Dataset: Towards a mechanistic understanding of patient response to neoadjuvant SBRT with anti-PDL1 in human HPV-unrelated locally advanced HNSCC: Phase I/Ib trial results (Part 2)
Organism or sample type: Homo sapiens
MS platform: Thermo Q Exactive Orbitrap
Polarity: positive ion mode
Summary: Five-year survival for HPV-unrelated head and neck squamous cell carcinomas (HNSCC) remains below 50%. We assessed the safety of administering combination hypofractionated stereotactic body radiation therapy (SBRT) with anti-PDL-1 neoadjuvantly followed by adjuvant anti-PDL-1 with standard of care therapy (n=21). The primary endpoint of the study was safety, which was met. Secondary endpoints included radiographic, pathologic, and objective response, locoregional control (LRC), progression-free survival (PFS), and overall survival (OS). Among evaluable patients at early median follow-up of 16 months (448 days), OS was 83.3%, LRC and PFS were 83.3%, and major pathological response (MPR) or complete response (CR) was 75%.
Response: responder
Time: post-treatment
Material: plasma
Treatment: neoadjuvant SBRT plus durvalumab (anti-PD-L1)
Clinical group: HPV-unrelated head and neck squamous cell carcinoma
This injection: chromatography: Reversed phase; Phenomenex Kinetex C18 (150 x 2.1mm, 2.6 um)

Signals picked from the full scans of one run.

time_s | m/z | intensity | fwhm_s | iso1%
41 | 139.003 | 8.2e6 | 2 | 5
41 | 130.050 | 7.8e6 | 3 | 5
41 | 136.076 | 6.7e6 | 2 | 7
41 | 169.035 | 6.6e6 | 1 | -
41 | 150.058 | 6.0e6 | 2 | -
41 | 165.055 | 5.2e6 | 2 | -
41 | 130.086 | 3.7e6 | 1 | 7
41 | 157.013 | 3.4e6 | 1 | -
41 | 229.155 | 2.6e6 | 2 | 12
41 | 137.046 | 2.3e6 | 2 | -
41 | 621.052 | 2.2e6 | 2 | 16
41 | 123.044 | 1.9e6 | 1 | -
41 | 133.032 | 1.7e6 | 2 | -
41 | 405.026 | 1.6e6 | 2 | 15
41 | 402.087 | 1.5e6 | 1 | -
41 | 102.128 | 1.5e6 | 2 | -
41 | 119.016 | 1.4e6 | 2 | -
41 | 444.999 | 1.0e6 | 2 | -
41 | 148.097 | 1.0e6 | 2 | -
41 | 209.092 | 8.7e5 | 1 | -
41 | 218.139 | 8.5e5 | 2 | -
41 | 163.053 | 8.0e5 | 2 | -
41 | 119.049 | 7.7e5 | 1 | -
41 | 87.093 | 7.6e5 | 2 | -
41 | 374.108 | 7.6e5 | 1 | -
41 | 84.044 | 7.2e5 | 4 | -
41 | 158.117 | 6.8e5 | 2 | -
41 | 232.154 | 6.7e5 | 2 | -
41 | 186.113 | 6.7e5 | 2 | -
41 | 153.066 | 6.0e5 | 2 | -
41 | 268.066 | 5.9e5 | 1 | -
41 | 159.028 | 5.9e5 | 1 | -
42 | 166.086 | 2.0e7 | 2 | 9
42 | 120.081 | 1.0e7 | 2 | 8
42 | 256.042 | 4.6e6 | 2 | 10
42 | 438.980 | 1.2e6 | 2 | -
42 | 293.097 | 1.1e6 | 2 | -
42 | 98.984 | 9.2e5 | 3 | -
42 | 229.031 | 6.7e5 | 2 | -
42 | 615.034 | 6.3e5 | 2 | 31
42 | 699.865 | 1.6e7 | 2 | 18
42 | 188.070 | 5.1e6 | 2 | 13
42 | 441.978 | 4.7e6 | 2 | 23
42 | 205.097 | 4.1e6 | 2 | -
42 | 172.133 | 4.0e6 | 3 | 10
42 | 440.980 | 3.4e6 | 2 | -
42 | 731.855 | 3.2e6 | 2 | 22
42 | 383.094 | 2.6e6 | 2 | 19
42 | 745.871 | 2.2e6 | 1 | 17
42 | 437.972 | 1.4e6 | 2 | -
42 | 409.019 | 1.3e6 | 2 | -
42 | 655.988 | 1.1e6 | 2 | 34
42 | 779.855 | 8.9e5 | 1 | 18
42 | 170.096 | 8.4e5 | 73 | -
42 | 795.850 | 7.1e5 | 1 | 26
42 | 378.139 | 7.0e5 | 2 | -
42 | 241.031 | 6.8e5 | 4 | -
42 | 654.989 | 6.8e5 | 2 | -
42 | 212.008 | 6.7e5 | 2 | -
42 | 828.785 | 7.5e6 | 2 | 20
42 | 729.839 | 3.1e6 | 2 | 18
42 | 290.978 | 2.5e6 | 2 | -
42 | 760.845 | 1.5e6 | 2 | -
42 | 463.960 | 1.4e6 | 2 | 23
42 | 462.962 | 1.0e6 | 2 | -
42 | 727.835 | 7.9e5 | 2 | 20
42 | 287.979 | 7.2e5 | 2 | -
42 | 332.004 | 7.0e5 | 2 | -
42 | 745.844 | 6.8e5 | 2 | 16
42 | 677.969 | 6.4e5 | 2 | 30
43 | 636.758 | 1.9e7 | 5 | -
43 | 850.767 | 1.7e6 | 4 | 21
43 | 652.732 | 9.2e5 | 5 | 14
43 | 247.144 | 5.9e5 | 4 | -
43 | 258.980 | 2.7e6 | 2 | 7
43 | 102.034 | 7.7e5 | 6 | -
43 | 185.115 | 6.7e5 | 3 | -
43 | 203.052 | 4.3e6 | 2 | -
43 | 80.948 | 1.9e6 | 2 | -
43 | 658.740 | 1.2e6 | 3 | 12
43 | 174.957 | 6.1e5 | 6 | -
45 | 614.776 | 7.4e6 | 2 | 12
45 | 360.967 | 5.6e6 | 3 | 11
45 | 637.761 | 2.3e6 | 5 | 11
45 | 646.802 | 2.2e6 | 2 | 12
45 | 631.803 | 8.7e7 | 3 | 13
45 | 83.060 | 1.8e7 | 8 | 4
45 | 84.081 | 1.5e7 | 10 | 6
45 | 829.789 | 1.2e6 | 2 | -
45 | 146.027 | 1.0e6 | 3 | -
45 | 110.020 | 8.6e5 | 10 | -
45 | 745.871 | 8.4e5 | 2 | -
45 | 233.055 | 6.7e5 | 3 | -
46 | 216.981 | 9.2e5 | 7 | -
47 | 175.955 | 1.5e6 | 8 | 4
47 | 659.834 | 3.5e6 | 10 | 13
47 | 463.960 | 8.8e5 | 5 | -
47 | 462.962 | 6.2e5 | 6 | -
48 | 331.007 | 7.7e5 | 16 | -
48 | 88.076 | 9.1e5 | 7 | -
